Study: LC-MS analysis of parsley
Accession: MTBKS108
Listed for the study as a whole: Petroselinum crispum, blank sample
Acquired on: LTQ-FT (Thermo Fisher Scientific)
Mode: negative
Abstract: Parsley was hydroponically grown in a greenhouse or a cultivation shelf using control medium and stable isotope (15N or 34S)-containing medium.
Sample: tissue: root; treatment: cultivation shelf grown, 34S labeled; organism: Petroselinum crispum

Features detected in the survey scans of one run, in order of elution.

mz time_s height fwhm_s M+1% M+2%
1281.4575 4394 1.3e4 17 90 -
653.2862 4396 1.3e4 15 47 -
357.2183 4399 1.9e4 20 - -
293.1757 4403 2.4e4 19 20 -
399.1082 4415 2.0e4 19 27 -
953.3233 4417 1.3e4 17 54 -
181.0712 4425 1.6e4 15 - -
474.2623 4425 1.5e4 18 30 -
826.4113 4428 1.5e4 18 40 -
251.0714 4443 2.5e4 68 - -
955.3179 4448 2.5e4 18 53 19
405.2393 4451 7.3e4 21 23 3
364.1751 4464 3.9e4 18 19 -
1035.3287 4466 1.9e4 15 59 24
697.2282 4471 5.9e4 15 40 9
1000.3019 4471 1.7e4 15 51 16
620.2445 4474 2.9e4 20 37 6
181.0712 4474 1.7e4 51 8 -
474.2625 4474 1.3e4 20 23 -
905.3032 4487 3.7e4 37 53 18
433.1865 4487 2.0e4 10 25 -
357.2183 4492 4.7e4 22 20 -
330.9797 4501 5.2e4 34 10 -
594.2555 4501 3.1e4 24 24 4
175.0244 4501 1.7e4 24 9 -
867.3811 4504 5.1e4 17 50 16
394.9758 4504 3.5e4 34 13 -
479.1924 4504 3.3e4 24 27 -
175.0250 4504 1.4e4 19 11 -
566.2343 4504 1.2e4 27 28 -
698.3278 4511 5.4e4 21 37 9
763.4268 4514 5.2e4 18 42 12
809.4328 4514 1.2e4 18 42 12
891.3234 4520 1.6e4 28 59 16
450.2627 4520 1.3e4 21 25 -
229.0871 4527 1.5e4 21 17 -
955.3189 4529 1.9e4 19 51 16
435.2501 4529 1.7e4 21 27 -
1455.4894 4529 1.3e4 16 72 48
469.1636 4532 2.4e4 14 - -
596.2450 4534 1.7e4 22 27 -
545.2508 4537 2.2e4 14 29 -
625.2082 4546 2.0e4 14 35 8
806.4188 4549 2.6e4 17 32 15
713.3525 4549 2.5e4 17 42 27
740.3706 4549 2.2e4 19 34 -
935.2934 4549 1.6e4 17 59 -
1401.7682 4551 2.1e4 15 88 38
891.3245 4554 2.1e4 15 49 12
181.0714 4554 1.8e4 165 - -
853.4088 4556 2.0e4 17 43 -
723.3616 4556 1.4e4 24 - -
175.0244 4563 6.6e4 20 6 -
562.2299 4565 5.6e4 24 30 9
567.2088 4565 1.8e4 24 24 -
181.0719 4565 1.7e4 184 - -
175.0250 4568 6.5e4 20 6 -
920.2926 4568 3.3e4 17 64 19
373.1659 4568 2.1e4 17 22 -
930.3771 4568 1.7e4 20 59 16
1301.5819 4568 1.6e4 13 71 31
175.0244 4570 7.0e4 15 6 -
563.2273 4572 1.7e4 24 29 -
1371.5086 4574 3.6e4 13 85 36
759.2659 4578 6.0e4 16 39 9
1147.4586 4578 5.0e4 15 71 28
700.3439 4583 1.9e4 19 43 10
955.3184 4593 3.4e4 15 56 17
763.4266 4593 1.9e4 18 34 9
727.2387 4593 1.4e4 30 - -
813.2549 4601 2.4e4 16 50 10
859.2605 4601 1.7e4 18 53 13
953.3027 4608 1.3e4 52 - -
562.3147 4611 3.1e4 23 29 3
405.2393 4616 6.1e4 23 22 3
666.2499 4634 3.2e4 18 33 9
677.3749 4642 1.9e4 21 30 7
533.2965 4644 4.8e4 21 24 3
937.3078 4650 2.7e4 19 62 18
562.3147 4666 2.2e4 29 32 -
417.2395 4679 2.7e4 28 - -
661.1845 4684 2.5e4 20 38 30
688.2031 4684 2.4e4 20 38 10
487.1399 4689 3.8e4 17 32 -
983.4355 4691 2.2e4 14 62 20
181.0718 4691 1.4e4 16 - -
469.1635 4694 5.7e4 21 22 27
433.1869 4694 3.7e4 16 22 -
867.3813 4694 1.4e4 16 51 -
479.1924 4696 2.4e4 21 28 -
357.2184 4698 1.3e4 21 26 -
1102.4949 4700 3.6e4 18 68 21
420.2140 4702 1.5e4 25 18 -
834.5043 4704 5.4e4 16 46 9
910.4730 4704 5.1e4 18 47 14
953.3023 4709 1.8e4 36 67 20
658.3571 4712 2.4e4 23 29 -
279.2330 4712 2.4e4 21 25 -
1249.4112 4719 5.0e4 16 77 38
181.0719 4719 1.5e4 59 9 -
387.1924 4721 1.2e4 18 22 -
311.2227 4727 2.6e4 21 18 -
181.0712 4727 1.7e4 34 - -
803.4235 4730 5.5e4 16 45 12
1055.5928 4735 2.5e4 15 56 23
835.4016 4735 1.6e4 17 49 14
469.1633 4740 1.3e4 20 22 25
653.3751 4742 3.5e4 18 32 8
496.1824 4742 1.5e4 18 24 -
1249.4098 4763 4.8e4 45 82 36
775.2390 4763 1.8e4 22 50 11
1267.4206 4763 1.2e4 24 68 33
1056.4499 4769 3.8e4 19 58 -
725.2232 4790 5.2e4 18 44 9
578.2355 4790 1.6e4 18 24 -
181.0715 4790 1.6e4 71 - -
953.5637 4795 5.1e4 16 46 14
824.3957 4798 2.3e4 20 48 12
953.3028 4798 2.0e4 18 67 18
771.2436 4818 1.4e4 19 46 -
631.3849 4824 2.4e4 19 36 7
677.3901 4824 1.9e4 19 36 -
181.0716 4826 1.6e4 74 - -
824.3957 4837 2.1e4 22 46 15
1001.4223 4840 3.1e4 19 65 18
1249.4098 4848 5.0e4 32 81 36
653.3748 4850 1.3e4 21 36 -
494.1667 4853 1.3e4 21 24 -
181.0715 4872 1.6e4 54 9 -
679.3903 4882 1.3e4 19 32 -
854.4064 4893 3.4e4 19 50 13
688.2830 4893 3.0e4 24 31 7
559.3122 4901 2.1e4 19 30 -
709.2280 4909 5.9e4 16 37 9
181.0712 4931 1.6e4 21 - -
421.2626 4948 1.2e4 45 24 -
358.2023 4953 1.7e4 17 21 -
417.2397 4970 2.4e4 21 21 -
623.1922 4973 1.5e4 19 37 10
882.5141 4975 3.3e4 21 48 -
746.4104 4975 1.6e4 31 41 -
647.3677 4977 2.3e4 31 25 10
554.3023 4977 1.7e4 31 26 30
444.9728 4979 4.3e4 41 9 -
581.3209 4979 1.7e4 36 32 -
380.9766 4981 6.6e4 39 - -
725.3968 4984 1.4e4 29 31 -
822.4011 4984 1.3e4 19 41 -
884.5300 4986 2.9e4 19 54 18
593.2732 4986 1.3e4 31 29 -
501.1555 5009 3.5e4 18 30 5
181.0718 5019 1.4e4 87 - -
526.3151 5043 2.2e4 31 30 -
433.2361 5045 1.4e4 17 21 -
973.5543 5053 1.4e4 23 50 16
181.0712 5055 1.6e4 56 - -
905.5642 5058 3.2e4 20 46 10
623.1919 5060 4.6e4 20 40 8
971.6119 5070 1.4e4 23 51 24
389.2446 5080 3.2e4 22 24 5
1083.6645 5085 4.5e4 25 59 20
504.3098 5088 3.2e4 31 26 -
181.0717 5093 1.4e4 92 - -
1249.4115 5098 2.0e4 20 81 36
478.2939 5106 3.2e4 23 22 -
377.2001 5113 1.9e4 25 22 31
404.2191 5113 1.7e4 23 24 -
1249.4111 5134 2.0e4 21 77 33
551.2993 5136 2.2e4 26 24 28
515.3226 5136 1.5e4 21 31 6
421.2625 5201 1.5e4 36 - -
520.7206 5204 2.4e4 17 - -
451.1596 5204 1.8e4 19 23 -
519.2150 5204 1.3e4 46 - -
1040.4542 5206 4.9e4 26 54 -
453.2708 5206 2.3e4 36 25 -
1064.4319 5206 2.1e4 22 70 17
804.5058 5206 1.9e4 27 47 14
843.1053 5206 1.6e4 46 - -
562.0762 5206 1.3e4 43 - -
1080.4049 5208 1.7e4 22 63 24
517.7199 5208 1.3e4 48 - -
181.0718 5208 1.3e4 12 10 -
612.6506 5208 1.3e4 46 - -
181.0712 5211 1.8e4 12 8 -
964.8376 5211 1.3e4 56 - -
561.3279 5213 5.8e4 19 30 -
614.7453 5213 1.3e4 51 - -
928.5195 5216 2.1e4 16 51 -
372.2179 5220 1.5e4 16 24 -
578.2607 5222 4.3e4 17 29 9
579.2576 5222 1.6e4 19 23 -
822.4429 5222 1.5e4 17 44 15
495.2235 5230 2.1e4 29 25 -
512.2136 5232 3.4e4 20 25 -
609.2130 5232 1.4e4 20 40 -
175.0243 5235 1.5e4 24 - -
746.3918 5252 1.5e4 22 47 -
339.1603 5257 4.6e4 17 - -
546.2351 5259 3.6e4 31 - -
399.1816 5262 6.8e4 22 25 -
175.0250 5262 5.9e4 24 8 -
888.3030 5262 3.4e4 26 45 14
175.0244 5264 6.3e4 26 7 -
357.1709 5264 1.7e4 14 22 -
1306.5073 5269 1.3e4 26 68 33
985.4284 5294 1.5e4 38 52 18
181.0712 5297 1.3e4 74 - -
342.2073 5347 2.0e4 21 17 -
181.0716 5360 1.3e4 103 - -
835.3904 5379 5.1e4 16 50 12
480.1874 5379 3.5e4 21 25 -
417.1918 5381 4.0e4 18 21 -
463.1974 5381 2.0e4 21 25 -
370.2022 5389 5.8e4 21 23 -
537.3280 5392 2.7e4 21 26 -
504.3097 5395 1.9e4 26 22 -
808.4012 5416 3.7e4 18 43 11
838.4114 5461 2.6e4 21 48 16
517.2442 5487 1.3e4 23 32 -
494.9692 5497 7.6e4 50 9 -
430.9733 5500 6.9e4 50 8 -
563.3436 5518 2.2e4 23 32 -
871.3760 5613 2.2e4 21 42 14
825.3699 5613 2.0e4 19 44 10
1035.6642 5616 1.4e4 56 48 18
563.3802 5656 1.3e4 21 27 -
521.3120 5696 1.4e4 21 35 7
565.3535 5725 1.7e4 19 35 -
326.2250 5805 3.2e4 33 22 4
271.2279 5825 1.6e4 54 - -
471.2752 5830 1.3e4 18 23 -
1088.7971 5836 1.8e4 16 77 21
804.5059 5836 1.5e4 16 61 -
271.2279 5844 1.5e4 13 22 -
375.0907 5846 4.0e4 50 20 -
454.2737 5946 1.5e4 23 12 -
297.2435 5946 1.3e4 40 19 -
659.3701 5948 1.8e4 18 38 -
407.2653 5951 3.9e4 28 16 8
299.2591 5951 2.2e4 40 23 -
407.2833 5951 1.4e4 28 25 -
471.2751 5953 2.2e4 25 31 8
1089.7999 5953 1.5e4 88 - -
340.2407 5965 2.6e4 25 26 -
447.2752 6005 6.8e4 16 24 3
762.3957 6008 1.2e4 16 45 -
583.3640 6010 1.9e4 18 40 5
454.2738 6028 1.4e4 12 - -
271.2279 6038 5.2e4 15 14 -
679.5005 6038 1.8e4 15 33 -
454.2741 6047 1.4e4 21 - -
653.4268 6049 5.9e4 14 35 7
549.3436 6059 1.3e4 12 36 21
565.3537 6061 5.6e4 15 36 6
555.3248 6061 2.2e4 15 35 24
297.2436 6071 2.0e4 22 21 -
454.2744 6074 2.0e4 35 - -
532.3196 6086 1.3e4 18 36 -
808.4017 6107 4.9e4 20 44 11
454.2745 6112 2.3e4 48 - -
315.2541 6119 4.0e4 38 20 -
723.5269 6122 3.0e4 35 42 9
790.5331 6132 1.3e4 15 30 -
444.2456 6137 1.4e4 33 - -
454.2737 6139 1.9e4 18 - -
605.2409 6147 4.4e4 13 30 -
655.4426 6147 2.3e4 18 30 9
1088.7980 6152 2.0e4 162 77 32
804.5063 6154 3.0e4 182 51 13
299.2592 6167 4.9e4 40 - -
762.3963 6167 1.7e4 12 56 11
397.2547 6167 1.5e4 208 25 -
707.5322 6169 4.1e4 40 38 16
445.2393 6172 2.8e4 219 - -
635.4169 6182 1.2e4 18 39 -
454.2745 6200 2.7e4 39 - -
536.3083 6200 1.7e4 137 42 -
475.3069 6202 1.3e4 13 28 -
621.4010 6208 3.0e4 18 36 8
635.4167 6210 4.3e4 18 36 6
470.2614 6228 2.0e4 84 19 8
551.2939 6257 3.0e4 13 32 24
1221.8082 6257 2.1e4 16 72 26
561.3226 6257 1.8e4 13 40 -
623.3722 6260 5.3e4 18 34 27
471.3119 6260 1.3e4 13 31 -
953.5498 6262 1.4e4 24 57 14
553.3095 6262 1.3e4 10 34 30
495.3465 6283 1.8e4 243 24 -
519.0952 6286 2.0e4 24 20 83
573.3239 6291 1.8e4 284 - -
677.5498 6294 2.0e4 137 35 38
687.5784 6297 2.1e4 204 - -
531.1711 6297 1.6e4 20 - -
605.1512 6312 3.1e4 13 25 5
635.1614 6312 1.3e4 13 28 5
593.1512 6312 1.2e4 13 27 -
